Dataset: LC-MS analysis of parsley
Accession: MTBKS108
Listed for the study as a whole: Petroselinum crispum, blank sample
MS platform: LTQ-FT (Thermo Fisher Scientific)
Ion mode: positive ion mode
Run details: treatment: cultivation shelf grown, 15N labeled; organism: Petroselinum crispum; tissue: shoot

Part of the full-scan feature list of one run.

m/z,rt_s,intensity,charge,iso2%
674.6305,658,3.8e4,-,-
686.6609,658,3.7e4,-,-
759.5901,658,3.7e4,-,-
970.4938,660,9.3e4,-,-
552.9070,660,8.8e4,-,-
1054.4554,660,7.5e4,-,-
1052.4573,660,7.1e4,-,-
786.5960,660,6.2e4,-,-
798.5940,660,6.1e4,1,-
714.6327,660,5.3e4,1,-
952.5218,660,4.8e4,-,-
1138.4182,660,4.8e4,-,-
888.5293,660,4.3e4,-,-
756.6124,660,4.3e4,1,-
636.6454,660,4.2e4,-,-
954.5212,660,4.2e4,-,-
972.4910,660,4.0e4,-,-
938.5453,660,3.8e4,-,-
1136.4176,660,3.8e4,-,-
936.5475,660,3.8e4,-,-
883.5560,660,3.5e4,-,-
924.5365,661,3.6e4,-,-
552.8848,662,1.2e5,-,-
442.7960,662,1.0e5,-,-
502.6244,662,8.5e4,-,-
848.6273,662,7.5e4,-,-
1030.5284,662,6.4e4,-,-
881.5740,662,5.3e4,-,-
462.7663,662,5.3e4,-,-
653.6986,662,4.9e4,-,-
691.0991,664,1.2e5,-,-
510.7836,664,1.1e5,-,-
780.6396,664,9.1e4,-,-
1382.1520,664,6.1e4,-,-
922.5559,664,5.6e4,-,-
703.6664,664,5.5e4,-,-
543.7345,664,3.9e4,-,-
746.8323,664,3.7e4,-,-
682.9246,665,4.8e4,-,-
662.8694,665,4.6e4,-,-
